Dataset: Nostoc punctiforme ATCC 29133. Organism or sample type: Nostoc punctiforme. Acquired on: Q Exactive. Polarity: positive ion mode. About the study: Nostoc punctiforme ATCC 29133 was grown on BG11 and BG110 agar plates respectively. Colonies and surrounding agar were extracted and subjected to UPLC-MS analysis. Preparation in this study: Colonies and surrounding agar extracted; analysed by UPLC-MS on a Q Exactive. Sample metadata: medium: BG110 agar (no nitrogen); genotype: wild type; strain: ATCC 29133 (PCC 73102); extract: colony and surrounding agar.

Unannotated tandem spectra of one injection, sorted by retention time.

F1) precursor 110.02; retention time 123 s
87.0044: 100; 96.0096: 19; 88.0236: 11; 97.0098: 11; 88.0044: 10; 79.0184: 8; 56.9655: 7; 86.0070: 6; 77.9992: 5

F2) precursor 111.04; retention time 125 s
87.0045: 100; 96.0097: 19; 88.0236: 18; 79.0184: 17; 56.9655: 13; 97.0099: 9; 88.0047: 9; 77.9991: 5

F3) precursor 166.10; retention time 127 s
84.9601: 100; 102.9705: 18; 124.0869: 16; 143.9964: 9; 166.0972: 8; 125.9861: 6; 141.9785: 5; 120.9809: 5

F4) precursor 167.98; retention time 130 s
84.9601: 100; 102.9705: 18; 167.9767: 12; 124.0869: 11; 143.9965: 8; 139.9820: 6; 116.9662: 5; 125.9862: 5; 107.0857: 5; 120.9810: 5

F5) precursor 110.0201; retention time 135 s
87.0044: 100; 79.0183: 28; 88.0235: 27; 96.0096: 20; 56.9655: 15; 97.0098: 9; 88.0045: 6; 86.0068: 5; 67.0548: 4

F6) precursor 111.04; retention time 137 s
87.0044: 100; 88.0235: 33; 79.0184: 30; 56.9655: 21; 96.0096: 19; 97.0097: 10; 88.0045: 8

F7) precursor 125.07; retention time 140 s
84.9602: 100; 125.0710: 35; 100.0247: 21; 102.9705: 12; 118.0351: 9; 102.0223: 7; 56.9655: 6; 101.0254: 5; 120.0324: 5; 100.0503: 4

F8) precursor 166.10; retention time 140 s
84.9602: 100; 124.0869: 17; 102.9705: 15; 100.0246: 10; 166.0972: 8; 143.9965: 8; 125.9862: 7; 145.0091: 7; 163.0196: 6; 118.0350: 5

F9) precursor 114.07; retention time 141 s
71.0297: 100; 80.0348: 23; 91.0578: 22; 72.9377: 13; 72.0284: 13; 73.0474: 11; 69.0705: 9

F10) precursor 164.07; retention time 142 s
139.9819: 100; 100.0246: 33; 118.0349: 24; 116.9662: 24; 141.9784: 12; 140.9818: 10; 80.9455: 7; 124.0869: 7; 84.9601: 5; 101.0254: 4

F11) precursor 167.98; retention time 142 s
84.9601: 100; 128.0192: 38; 102.9705: 15; 146.0294: 12; 124.0869: 12; 145.0089: 10; 167.9767: 10; 163.0195: 8; 143.9965: 6; 125.9860: 6

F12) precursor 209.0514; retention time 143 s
84.9601: 100; 163.0196: 77; 145.0091: 55; 102.9705: 36; 120.9808: 35; 143.9966: 31; 168.0765: 23; 87.0445: 15; 164.0207: 12; 138.9911: 10

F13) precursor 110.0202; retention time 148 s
87.0044: 100; 88.0235: 36; 79.0183: 32; 56.9655: 24; 96.0095: 21; 97.0098: 7; 86.0067: 6; 88.0046: 6

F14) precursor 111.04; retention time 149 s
87.0044: 100; 79.0184: 36; 88.0235: 31; 56.9655: 24; 96.0096: 13; 88.0046: 9; 97.0099: 6; 77.9992: 6; 67.0548: 5; 69.0705: 4

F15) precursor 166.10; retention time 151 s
84.9601: 100; 124.0869: 18; 102.9705: 18; 166.0971: 10; 143.9965: 8; 125.9861: 6; 120.9808: 5; 141.9784: 4

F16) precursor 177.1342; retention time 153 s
118.0863: 100; 146.9610: 28; 128.9507: 23; 153.9556: 15; 135.9451: 11; 154.9690: 9; 55.9351: 8; 98.9845: 7; 125.9610: 7; 119.0898: 6

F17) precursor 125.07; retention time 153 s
84.9601: 100; 125.0709: 49; 102.9705: 19; 56.9655: 8; 79.0183: 7; 120.9810: 5; 95.0494: 4; 88.0236: 4; 81.0704: 4; 90.0200: 4

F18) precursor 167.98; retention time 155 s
84.9601: 100; 102.9705: 20; 124.0869: 14; 167.9767: 13; 143.9965: 8; 120.9809: 7; 116.9662: 6; 166.0970: 6; 139.9818: 6; 125.9862: 5

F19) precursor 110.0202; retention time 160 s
87.0045: 100; 88.0235: 41; 79.0183: 36; 56.9655: 25; 96.0096: 20; 97.0099: 8; 88.0047: 6; 86.0068: 6; 97.0288: 4; 70.0132: 4

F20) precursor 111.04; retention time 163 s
87.0045: 100; 88.0236: 36; 79.0184: 36; 56.9655: 26; 96.0097: 18; 97.0099: 8; 88.0048: 6

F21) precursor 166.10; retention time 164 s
84.9601: 100; 124.0869: 25; 102.9705: 18; 166.0970: 12; 143.9965: 9; 125.9861: 6; 120.9807: 6; 141.9784: 4

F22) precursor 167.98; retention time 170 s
84.9601: 100; 102.9705: 19; 124.0869: 17; 167.9768: 15; 166.0972: 8; 143.9966: 7; 139.9819: 7; 125.9862: 6; 116.9662: 6; 120.9809: 6

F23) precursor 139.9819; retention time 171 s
116.9662: 100; 139.9819: 79; 80.9455: 20; 56.9655: 17; 98.9844: 16; 115.9701: 9; 98.9559: 9; 95.0859: 8; 117.9661: 7; 113.9638: 5

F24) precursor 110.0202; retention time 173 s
87.0044: 100; 88.0235: 39; 79.0183: 35; 56.9655: 25; 96.0096: 19; 88.0045: 7; 97.0097: 6; 86.0068: 5; 97.0288: 4

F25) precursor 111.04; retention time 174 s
87.0044: 100; 88.0235: 38; 79.0183: 37; 56.9655: 24; 96.0096: 21; 97.0098: 7

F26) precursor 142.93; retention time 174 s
84.9601: 100; 142.9317: 47; 102.9704: 21; 79.0183: 14; 88.0235: 13; 113.9637: 10; 120.9808: 8; 118.9626: 7; 131.9740: 6; 98.0603: 4

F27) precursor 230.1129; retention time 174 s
127.0324: 100; 186.1055: 34; 60.0814: 32; 230.1134: 6; 166.0720: 5; 128.0363: 5; 147.0648: 5; 129.0544: 5

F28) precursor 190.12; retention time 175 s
167.9766: 100; 139.9818: 36; 159.0760: 18; 116.9662: 14; 166.9803: 9; 165.9814: 8; 168.9771: 7; 167.0550: 6; 154.9690: 6; 87.0444: 5

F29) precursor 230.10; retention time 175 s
127.0323: 100; 186.1054: 77; 60.0814: 37; 166.0718: 10; 187.1086: 8; 199.0694: 8; 128.0361: 6; 182.0668: 5

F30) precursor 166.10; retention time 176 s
84.9601: 100; 124.0869: 23; 102.9704: 18; 143.9964: 8; 125.9861: 6; 141.9784: 5; 120.9808: 5; 149.0455: 4
